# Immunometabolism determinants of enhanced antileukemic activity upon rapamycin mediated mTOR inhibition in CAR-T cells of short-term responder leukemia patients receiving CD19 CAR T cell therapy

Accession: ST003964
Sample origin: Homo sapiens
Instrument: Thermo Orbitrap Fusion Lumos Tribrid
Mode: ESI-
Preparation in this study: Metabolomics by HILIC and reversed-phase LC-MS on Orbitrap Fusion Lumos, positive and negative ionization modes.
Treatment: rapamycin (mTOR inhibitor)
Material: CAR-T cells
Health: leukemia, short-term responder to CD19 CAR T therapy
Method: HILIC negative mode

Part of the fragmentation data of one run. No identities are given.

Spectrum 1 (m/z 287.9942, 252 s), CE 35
# MZ	Rel. Int. (%)
61.9881	4
61.0178	9
60.0169	8
59.0136	100

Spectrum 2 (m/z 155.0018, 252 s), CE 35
# MZ	Rel. Int. (%)
59.0136	100

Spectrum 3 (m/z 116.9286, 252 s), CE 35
# MZ	Rel. Int. (%)
100.9257	100
59.0135	9

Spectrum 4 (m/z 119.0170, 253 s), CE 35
# MZ	Rel. Int. (%)
59.0136	100

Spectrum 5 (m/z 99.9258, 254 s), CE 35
# MZ	Rel. Int. (%)
59.0136	100

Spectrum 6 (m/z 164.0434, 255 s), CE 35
# MZ	Rel. Int. (%)
92.0584	100

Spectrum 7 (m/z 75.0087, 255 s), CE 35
# MZ	Rel. Int. (%)
75.0085	100
61.8431	8
55.5887	10
53.1392	8
50.7279	19

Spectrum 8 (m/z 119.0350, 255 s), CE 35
# MZ	Rel. Int. (%)
59.0136	100

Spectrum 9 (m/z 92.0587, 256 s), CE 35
# MZ	Rel. Int. (%)
59.0136	100

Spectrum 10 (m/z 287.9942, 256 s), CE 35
# MZ	Rel. Int. (%)
203.9726	4
143.9516	4
59.0135	100

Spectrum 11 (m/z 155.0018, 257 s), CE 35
# MZ	Rel. Int. (%)
59.0135	100

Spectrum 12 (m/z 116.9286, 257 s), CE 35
# MZ	Rel. Int. (%)
116.9282	58
99.9255	100

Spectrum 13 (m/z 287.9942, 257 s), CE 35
# MZ	Rel. Int. (%)
60.0169	12
59.0136	100

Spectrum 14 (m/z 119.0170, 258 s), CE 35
# MZ	Rel. Int. (%)
59.0136	100

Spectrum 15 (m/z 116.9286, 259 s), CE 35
# MZ	Rel. Int. (%)
100.9256	100
59.0136	10

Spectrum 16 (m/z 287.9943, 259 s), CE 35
# MZ	Rel. Int. (%)
61.9881	4
61.0178	9
60.0169	8
59.0136	100

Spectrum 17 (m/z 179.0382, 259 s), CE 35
# MZ	Rel. Int. (%)
92.0265	4
59.0136	100

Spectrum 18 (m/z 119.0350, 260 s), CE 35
# MZ	Rel. Int. (%)
59.0136	100

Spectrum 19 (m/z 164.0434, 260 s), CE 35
# MZ	Rel. Int. (%)
92.0584	100

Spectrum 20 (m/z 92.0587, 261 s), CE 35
# MZ	Rel. Int. (%)
65.0143	5
59.0136	100

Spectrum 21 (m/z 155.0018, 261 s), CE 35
# MZ	Rel. Int. (%)
59.0136	100

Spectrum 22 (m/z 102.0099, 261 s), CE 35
# MZ	Rel. Int. (%)
59.0136	6
41.9982	100

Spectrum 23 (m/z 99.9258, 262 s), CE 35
# MZ	Rel. Int. (%)
59.0136	100

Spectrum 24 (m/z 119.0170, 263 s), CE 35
# MZ	Rel. Int. (%)
59.0135	100

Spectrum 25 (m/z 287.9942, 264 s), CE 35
# MZ	Rel. Int. (%)
203.9727	4
143.9517	4
59.0136	100

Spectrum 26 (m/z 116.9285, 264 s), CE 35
# MZ	Rel. Int. (%)
116.9282	54
99.9255	100

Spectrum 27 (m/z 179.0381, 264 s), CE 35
# MZ	Rel. Int. (%)
92.0265	5
59.0136	100

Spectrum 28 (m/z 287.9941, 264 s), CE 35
# MZ	Rel. Int. (%)
60.0169	13
59.0136	100

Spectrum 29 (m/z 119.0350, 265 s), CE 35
# MZ	Rel. Int. (%)
59.0136	100

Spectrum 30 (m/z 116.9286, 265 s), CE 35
# MZ	Rel. Int. (%)
100.9256	100
59.0136	13

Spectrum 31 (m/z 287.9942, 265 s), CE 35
# MZ	Rel. Int. (%)
61.9881	4
61.0178	9
60.0169	9
59.0136	100

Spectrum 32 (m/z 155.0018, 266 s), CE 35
# MZ	Rel. Int. (%)
59.0136	100

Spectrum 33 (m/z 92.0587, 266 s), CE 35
# MZ	Rel. Int. (%)
65.0143	6
59.0136	100

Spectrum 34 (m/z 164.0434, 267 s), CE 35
# MZ	Rel. Int. (%)
92.0584	100

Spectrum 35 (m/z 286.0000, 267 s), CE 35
# MZ	Rel. Int. (%)
141.9573	4
59.0135	100

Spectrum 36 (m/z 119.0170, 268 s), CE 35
# MZ	Rel. Int. (%)
59.0135	100

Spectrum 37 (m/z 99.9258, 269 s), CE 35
# MZ	Rel. Int. (%)
59.0136	100

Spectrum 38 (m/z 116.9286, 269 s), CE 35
# MZ	Rel. Int. (%)
116.9282	55
99.9255	100

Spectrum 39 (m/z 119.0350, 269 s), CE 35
# MZ	Rel. Int. (%)
59.0135	100

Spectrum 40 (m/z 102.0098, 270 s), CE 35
# MZ	Rel. Int. (%)
59.0136	6
41.9982	100

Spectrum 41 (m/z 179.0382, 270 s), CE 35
# MZ	Rel. Int. (%)
92.0265	6
59.0136	100

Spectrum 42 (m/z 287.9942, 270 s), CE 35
# MZ	Rel. Int. (%)
203.9727	3
143.9517	4
59.0136	100

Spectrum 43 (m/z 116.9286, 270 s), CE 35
# MZ	Rel. Int. (%)
100.9256	100
59.0135	14

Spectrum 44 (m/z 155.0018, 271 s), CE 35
# MZ	Rel. Int. (%)
59.0136	100

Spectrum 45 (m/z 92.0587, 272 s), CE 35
# MZ	Rel. Int. (%)
65.0143	3
59.0136	100

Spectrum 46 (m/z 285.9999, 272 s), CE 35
# MZ	Rel. Int. (%)
141.9572	4
59.0136	100

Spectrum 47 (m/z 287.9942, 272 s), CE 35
# MZ	Rel. Int. (%)
61.9881	4
61.0178	8
60.0169	8
59.0135	100

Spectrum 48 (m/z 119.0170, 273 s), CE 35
# MZ	Rel. Int. (%)
59.0135	100

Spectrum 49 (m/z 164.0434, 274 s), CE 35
# MZ	Rel. Int. (%)
92.0584	100

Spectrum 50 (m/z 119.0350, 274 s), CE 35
# MZ	Rel. Int. (%)
59.0136	100

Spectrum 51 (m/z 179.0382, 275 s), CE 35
# MZ	Rel. Int. (%)
92.0265	4
59.0136	100

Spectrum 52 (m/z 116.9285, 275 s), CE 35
# MZ	Rel. Int. (%)
116.9282	53
99.9255	100

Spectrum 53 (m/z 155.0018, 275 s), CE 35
# MZ	Rel. Int. (%)
59.0136	100

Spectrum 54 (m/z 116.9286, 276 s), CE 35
# MZ	Rel. Int. (%)
100.9256	100
59.0136	10

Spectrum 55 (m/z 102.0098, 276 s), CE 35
# MZ	Rel. Int. (%)
59.0136	7
41.9982	100

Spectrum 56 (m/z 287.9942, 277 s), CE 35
# MZ	Rel. Int. (%)
203.9727	4
143.9517	4
59.0135	100

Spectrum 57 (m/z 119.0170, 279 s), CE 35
# MZ	Rel. Int. (%)
59.0135	100

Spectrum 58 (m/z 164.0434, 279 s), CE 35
# MZ	Rel. Int. (%)
92.0584	100
41.9982	3

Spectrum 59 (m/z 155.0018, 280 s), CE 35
# MZ	Rel. Int. (%)
59.0136	100

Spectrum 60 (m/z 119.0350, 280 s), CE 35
# MZ	Rel. Int. (%)
59.0135	100

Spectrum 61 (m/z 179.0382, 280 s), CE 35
# MZ	Rel. Int. (%)
92.0265	5
59.0136	100

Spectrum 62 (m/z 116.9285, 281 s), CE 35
# MZ	Rel. Int. (%)
116.9282	51
99.9255	100
59.0136	3

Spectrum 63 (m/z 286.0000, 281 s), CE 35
# MZ	Rel. Int. (%)
141.9571	4
59.0136	100
